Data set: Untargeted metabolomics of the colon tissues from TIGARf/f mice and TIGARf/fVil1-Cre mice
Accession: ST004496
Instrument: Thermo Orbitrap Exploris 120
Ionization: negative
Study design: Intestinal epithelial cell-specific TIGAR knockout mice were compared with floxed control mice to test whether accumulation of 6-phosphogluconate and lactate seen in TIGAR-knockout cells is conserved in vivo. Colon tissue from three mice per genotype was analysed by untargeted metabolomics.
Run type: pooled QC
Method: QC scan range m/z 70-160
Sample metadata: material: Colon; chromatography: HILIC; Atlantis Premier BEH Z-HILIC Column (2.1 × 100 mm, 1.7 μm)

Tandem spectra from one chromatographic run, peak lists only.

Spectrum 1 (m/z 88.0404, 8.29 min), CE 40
(88.0403 100.00),(66.3123 7.28),(52.5657 6.16),(65.6850 5.78),(61.4544 5.60)

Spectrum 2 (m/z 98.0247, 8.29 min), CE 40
(98.0248 100.00),(61.1236 6.54),(58.5219 5.94)

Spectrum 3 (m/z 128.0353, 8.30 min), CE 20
(128.0354 100.00),(76.6467 3.27),(57.5003 3.04)

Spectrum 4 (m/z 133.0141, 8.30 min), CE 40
(133.0155 100.00),(66.0102 51.01)

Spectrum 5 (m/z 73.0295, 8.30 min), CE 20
(57.9934 100.00)

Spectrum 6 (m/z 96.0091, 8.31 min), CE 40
(96.0093 100.00),(57.8413 12.74)

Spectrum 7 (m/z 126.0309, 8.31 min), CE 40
(126.0313 100.00),(60.0974 25.80),(112.3095 22.99)

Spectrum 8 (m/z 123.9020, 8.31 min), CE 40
(123.9023 100.00),(79.9574 20.17),(55.4181 11.83),(91.3935 11.13),(87.8408 10.96),(96.2338 10.45),(99.8460 10.15)

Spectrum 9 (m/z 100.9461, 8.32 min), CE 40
(100.9461 100.00),(74.5841 9.04)

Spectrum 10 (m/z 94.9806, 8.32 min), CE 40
(94.9808 100.00),(76.9701 75.29)

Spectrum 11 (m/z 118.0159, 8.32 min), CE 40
(118.0159 100.00),(90.0098 24.29),(100.9260 11.77),(66.0101 6.89)

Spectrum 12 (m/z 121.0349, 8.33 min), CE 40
(121.0360 100.00),(94.0244 36.87),(61.9886 30.52),(94.0177 21.06),(93.0208 15.37),(65.0142 13.09),(85.9314 13.00)

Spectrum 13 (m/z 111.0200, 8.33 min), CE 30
(111.0202 100.00),(61.9883 17.72),(67.0191 15.53)

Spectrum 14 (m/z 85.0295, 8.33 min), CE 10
(85.0298 100.00),(57.9935 69.45)

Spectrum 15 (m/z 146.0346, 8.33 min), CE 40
(61.9884 100.00),(66.0099 19.78),(146.0363 14.88),(118.0164 6.22),(119.0239 4.45)

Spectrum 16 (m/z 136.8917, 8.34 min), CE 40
(136.8915 100.00),(53.2633 11.91),(89.7126 11.64),(126.0364 11.03)

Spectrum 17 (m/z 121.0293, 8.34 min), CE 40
(121.0286 100.00),(94.0243 34.65),(94.0173 20.73),(93.0210 16.62),(51.0423 13.61),(52.0658 12.72),(53.0224 12.39)

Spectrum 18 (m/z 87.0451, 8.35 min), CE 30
(87.0454 100.00),(65.4167 31.25),(54.4837 30.57)

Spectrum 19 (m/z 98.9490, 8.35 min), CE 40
(98.9492 100.00),(59.0139 35.57),(88.0380 2.91)

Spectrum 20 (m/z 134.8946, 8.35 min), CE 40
(134.8946 100.00),(66.0097 65.33),(93.0206 34.84),(108.0315 32.86),(92.0258 13.95),(99.9260 5.16),(108.0390 4.17),(87.9820 3.95),(111.8579 3.89),(96.8532 3.50)

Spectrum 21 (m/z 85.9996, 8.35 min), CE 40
(86.0001 100.00),(54.3677 28.76)

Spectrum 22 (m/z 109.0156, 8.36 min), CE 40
(109.0155 100.00),(69.7399 8.40)

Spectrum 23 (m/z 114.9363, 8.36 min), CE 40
(114.9358 100.00),(50.2498 6.91),(67.8256 6.85),(56.9661 6.57),(101.2133 6.07)

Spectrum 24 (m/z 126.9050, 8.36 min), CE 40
(126.9051 100.00),(61.9884 6.96),(51.0311 2.35),(56.8186 2.04),(52.6112 2.01)

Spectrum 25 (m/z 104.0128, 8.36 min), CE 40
(104.0130 100.00),(69.4781 7.20),(51.3872 6.96),(55.9524 6.88),(91.2457 6.19),(100.9409 6.17)

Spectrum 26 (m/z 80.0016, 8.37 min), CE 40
(80.0017 100.00),(72.6061 2.37)

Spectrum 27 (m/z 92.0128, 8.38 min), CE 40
(65.0145 100.00),(66.0099 84.38),(86.5022 19.67)

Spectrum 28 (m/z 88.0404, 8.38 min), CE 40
(88.0404 100.00),(72.4344 6.76),(75.5609 6.23)

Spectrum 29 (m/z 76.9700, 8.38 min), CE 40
(76.9702 100.00),(73.3251 25.42),(59.9922 22.58),(68.7515 22.12)

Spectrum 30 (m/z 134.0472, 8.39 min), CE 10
(134.0473 100.00),(107.0237 2.59)
